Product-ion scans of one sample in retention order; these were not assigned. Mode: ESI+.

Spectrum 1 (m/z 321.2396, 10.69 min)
107.0852	16
119.0843	9
135.1147	13
145.0993	13
159.1159	9
199.1476	11
201.1605	18
287.2280	10
305.2447	12
321.2373	100

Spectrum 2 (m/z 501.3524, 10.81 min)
106.1409	8
161.1294	13
164.0678	9
184.1099	8
188.1510	8
233.1479	10
393.2976	11
451.2816	9
499.3692	16
501.3506	100

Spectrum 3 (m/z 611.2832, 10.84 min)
311.2489	19
321.2380	30
443.8718	17
517.2590	18
531.3859	100
532.3944	18
533.2483	25
551.2534	19
561.2584	18
611.2791	39

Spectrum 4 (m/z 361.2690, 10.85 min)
98.9743	29
105.0678	14
107.0835	17
177.1219	20
179.1780	13
187.0596	17
189.1214	25
198.1225	23
346.3055	13
361.2690	100

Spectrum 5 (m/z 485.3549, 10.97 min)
136.1317	18
267.2564	22
275.1979	19
321.2742	47
322.2778	21
397.2652	32
398.2781	19
482.3573	20
483.3375	50
485.3539	100

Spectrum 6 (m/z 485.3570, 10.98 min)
133.0645	12
135.1176	18
160.0713	19
321.2761	34
337.2015	12
359.2053	11
397.2745	16
482.3815	15
483.3362	38
485.3579	100

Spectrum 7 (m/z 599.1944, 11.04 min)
299.2483	28
301.1414	50
321.2373	66
497.1639	30
499.1790	39
500.1747	27
571.1960	79
572.2029	38
573.1979	69
599.1961	100

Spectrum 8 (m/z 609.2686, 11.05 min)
311.2547	18
315.2366	16
321.2393	28
322.2425	13
327.2278	15
531.3793	19
549.2382	40
550.2492	13
551.2763	13
609.2619	100

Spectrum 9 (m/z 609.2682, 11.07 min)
327.2259	33
488.2442	25
520.2354	27
533.2536	100
534.2555	32
551.2681	23
562.2418	28
593.2740	42
594.2658	31
609.2649	53

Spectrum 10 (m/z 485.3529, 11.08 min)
95.0527	33
145.1016	28
165.1697	36
187.0375	50
321.2695	58
425.2515	36
469.3269	31
482.3362	29
482.3682	35
485.3598	100

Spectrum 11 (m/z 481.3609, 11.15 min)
109.1001	12
140.0684	16
165.0885	16
201.1584	15
258.0691	14
350.2657	14
399.2239	13
479.3022	32
479.3334	16
481.3631	100

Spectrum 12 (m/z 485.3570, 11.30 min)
66.9874	8
159.0907	8
187.0654	8
274.1373	8
324.1681	8
373.1610	7
441.1546	7
482.3589	13
483.3826	12
485.3569	100

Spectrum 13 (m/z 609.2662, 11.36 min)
327.2332	14
329.2390	9
522.2598	8
548.2261	10
549.2462	21
550.2461	10
581.2773	27
582.2655	9
607.2571	38
609.2650	100

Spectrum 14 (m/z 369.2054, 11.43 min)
151.0714	24
157.0038	16
161.0601	18
170.9880	13
177.0495	20
184.9799	22
201.0206	13
202.0392	13
327.2291	22
369.2043	100

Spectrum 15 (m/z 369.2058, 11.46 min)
145.0275	19
149.1378	10
177.0541	13
185.0097	7
225.0956	10
285.1042	11
327.2281	9
328.2234	9
367.2984	8
369.2052	100

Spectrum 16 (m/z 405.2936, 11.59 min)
91.9620	11
121.0999	12
155.0152	15
163.1501	13
269.1606	13
290.8735	12
302.1442	13
303.1696	20
339.2259	24
405.2950	100

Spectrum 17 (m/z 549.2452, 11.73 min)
462.2467	3
478.2115	2
490.2292	5
491.2322	3
495.2765	3
521.2520	11
523.2648	13
524.2745	6
547.2255	3
549.2458	100

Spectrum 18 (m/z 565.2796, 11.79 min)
156.0692	5
171.0045	6
507.2316	10
508.2385	5
533.2526	8
535.2645	5
537.2960	7
563.2676	6
563.3622	5
565.2761	100

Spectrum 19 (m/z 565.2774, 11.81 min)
328.0957	4
491.2447	4
493.2877	4
507.1525	5
507.2301	16
533.2539	9
534.2494	5
535.2369	10
537.2737	4
565.2780	100

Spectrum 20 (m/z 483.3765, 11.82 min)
165.0830	8
215.1896	10
289.1377	9
313.0353	8
321.2781	9
324.0326	8
348.9728	8
399.3212	15
481.3540	17
483.3795	100

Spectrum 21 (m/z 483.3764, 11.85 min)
117.0700	6
123.1143	6
187.0048	6
252.8464	6
298.1398	6
337.9217	7
444.1954	6
480.3429	7
481.3624	22
483.3788	100

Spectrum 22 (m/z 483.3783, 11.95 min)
135.0349	5
194.0810	5
251.0481	5
253.0773	5
399.3191	8
453.3643	11
454.3640	7
465.3637	6
481.3595	12
483.3798	100

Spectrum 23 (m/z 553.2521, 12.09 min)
258.0754	11
268.2878	11
321.1583	11
337.1583	15
419.1784	13
420.1822	12
524.2703	13
550.2500	12
551.2600	28
553.2528	100

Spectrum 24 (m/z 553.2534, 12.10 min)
173.0038	9
187.0691	14
232.1038	9
327.2248	12
343.1635	11
361.1073	9
456.3454	9
550.2538	13
551.2531	25
553.2521	100

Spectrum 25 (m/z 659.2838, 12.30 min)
211.9420	10
248.0650	11
266.8249	12
335.2513	38
338.0388	10
347.2545	10
350.1583	10
391.1490	15
583.2343	18
659.2883	100

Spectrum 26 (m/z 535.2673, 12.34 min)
447.2094	2
463.2823	3
464.2866	3
476.2541	5
477.2575	2
492.2540	2
507.2718	5
520.2327	2
521.2465	1
535.2676	100

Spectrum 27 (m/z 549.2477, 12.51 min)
462.2023	21
476.2191	85
477.2227	39
477.2525	31
478.2411	25
503.2381	50
504.2469	23
521.2541	66
522.2568	40
549.2443	100

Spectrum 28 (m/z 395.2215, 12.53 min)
170.9942	75
173.0099	67
174.9885	100
176.9859	52
184.9830	60
185.0081	71
189.0075	67
199.0237	64
313.1580	50
331.1757	49

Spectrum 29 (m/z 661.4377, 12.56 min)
157.1087	4
341.2076	100
342.2105	24
343.2221	19
345.2290	5
356.1983	5
359.2073	4
377.2386	5
573.3699	4
661.4393	20

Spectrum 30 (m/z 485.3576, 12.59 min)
181.0458	14
203.0660	21
326.1577	14
329.0575	14
331.1630	20
437.2812	15
449.2368	13
482.3619	15
483.3419	100
485.3519	88

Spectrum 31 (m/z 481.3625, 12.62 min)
139.1144	8
165.0918	9
167.0428	9
189.1148	8
382.0610	8
423.3752	18
461.4251	16
479.3129	18
479.4570	8
481.3652	100

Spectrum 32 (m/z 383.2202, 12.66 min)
130.9750	12
135.1160	15
149.1290	16
154.9893	11
176.9857	13
184.9955	13
187.0049	21
308.1063	12
381.2759	12
383.2207	100

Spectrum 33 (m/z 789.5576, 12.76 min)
184.0690	9
264.2715	8
339.2682	5
395.2453	7
396.2649	5
398.2673	7
415.2868	7
517.3788	6
787.5439	100
789.5572	85

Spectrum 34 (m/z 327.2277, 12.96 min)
165.1009	10
174.9926	10
210.8820	18
215.8816	11
256.8827	13
261.8850	15
263.8942	13
284.2966	10
325.2223	13
327.2273	100

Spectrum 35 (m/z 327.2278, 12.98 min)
119.9543	12
121.1035	11
181.0215	11
191.1791	16
208.9198	11
230.8575	20
235.8962	19
256.2648	11
325.2074	12
327.2267	100

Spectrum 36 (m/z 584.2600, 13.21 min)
271.1450	6
286.1279	17
287.1308	11
288.1414	11
297.1221	7
298.1275	5
299.1370	100
300.1426	23
301.1510	20
584.2616	6

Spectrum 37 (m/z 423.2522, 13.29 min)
98.9722	38
158.9942	50
169.0289	39
170.9911	100
173.0076	45
174.9870	66
185.0072	56
189.0038	61
359.2056	48
377.2150	37

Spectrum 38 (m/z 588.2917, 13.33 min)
288.1445	29
289.1487	5
299.1372	6
301.1536	100
302.1560	22
588.2928	5

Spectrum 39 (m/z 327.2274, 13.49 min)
95.0433	9
165.1107	18
215.1403	11
234.8985	9
235.8938	12
256.2640	15
284.2922	11
311.1043	8
325.2112	9
327.2266	100

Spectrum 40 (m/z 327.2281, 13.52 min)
157.1041	10
165.1149	13
228.8962	11
233.8964	18
257.2654	9
269.0826	11
284.2900	14
325.2111	12
325.3423	11
327.2278	100

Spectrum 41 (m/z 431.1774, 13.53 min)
65.0192	8
119.9917	9
185.8625	8
191.1077	15
215.1957	9
227.1852	10
255.1690	9
370.8043	9
416.1588	18
431.1764	100

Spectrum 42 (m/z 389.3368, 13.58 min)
121.0259	11
149.0207	100
150.0269	45
167.0336	20
214.8311	11
219.1441	11
219.2412	12
275.1424	13
279.9308	12
343.2539	12

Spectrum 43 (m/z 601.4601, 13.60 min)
176.1134	9
184.8884	12
221.1527	9
282.1737	11
330.2454	9
345.2513	9
478.8302	10
535.1438	9
599.9212	11
601.4667	100

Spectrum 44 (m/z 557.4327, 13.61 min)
101.0695	3
158.9883	4
187.0636	5
193.1877	4
273.0103	3
283.2064	4
314.1514	3
359.3723	4
405.2165	4
557.4360	100

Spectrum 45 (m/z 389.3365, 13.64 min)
76.9803	10
91.0590	12
128.0390	12
149.0216	100
150.0233	16
167.0342	14
183.1191	10
281.0459	10
370.3177	13
389.3344	18

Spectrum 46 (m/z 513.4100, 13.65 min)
125.9736	2
205.1960	2
256.2607	3
345.2064	2
351.0758	2
406.4292	2
427.0371	2
510.5330	2
511.3581	2
513.4099	100

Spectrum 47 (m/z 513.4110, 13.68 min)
190.8976	6
197.0778	5
231.1451	6
253.8814	5
283.2567	8
332.8188	5
376.2016	5
379.7802	5
511.3743	5
513.4110	100

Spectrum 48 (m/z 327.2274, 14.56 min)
210.8834	14
215.8875	24
220.8649	14
221.8624	14
230.8698	14
233.8980	21
235.8974	22
261.8981	32
262.8980	15
327.2269	100

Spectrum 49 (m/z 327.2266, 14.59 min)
115.9628	11
210.8875	20
215.8816	18
233.8979	13
234.9655	11
235.8910	12
309.2104	12
325.2168	19
325.2684	13
327.2264	100

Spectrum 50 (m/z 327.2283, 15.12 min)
202.8659	13
220.8750	14
222.8639	13
233.8980	24
238.8841	12
243.8851	16
261.8908	17
263.8988	13
325.2117	32
327.2284	100

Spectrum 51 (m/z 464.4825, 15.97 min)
110.0331	7
163.0068	7
199.0034	7
215.1443	7
240.1382	6
261.1136	7
344.1828	9
414.0775	7
462.2116	7
464.4824	100

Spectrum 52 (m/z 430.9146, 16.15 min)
73.0949	10
90.9791	19
158.9636	100
159.9692	8
182.8956	8
184.8938	15
193.8411	9
226.9504	58
331.0059	10
357.0340	8

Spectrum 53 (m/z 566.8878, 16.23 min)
94.9952	6
158.9636	61
159.9661	6
161.0256	5
187.0738	5
226.9508	100
227.9537	7
362.9207	11
410.7991	6
542.9639	5

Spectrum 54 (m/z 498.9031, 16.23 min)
102.0615	8
120.9901	7
158.9636	100
184.8855	18
226.9507	54
227.0311	8
227.9567	8
275.1834	7
348.2137	7
497.3015	7

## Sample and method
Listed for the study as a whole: Homo sapiens, Rattus norvegicus
Acquired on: maXis
Preparation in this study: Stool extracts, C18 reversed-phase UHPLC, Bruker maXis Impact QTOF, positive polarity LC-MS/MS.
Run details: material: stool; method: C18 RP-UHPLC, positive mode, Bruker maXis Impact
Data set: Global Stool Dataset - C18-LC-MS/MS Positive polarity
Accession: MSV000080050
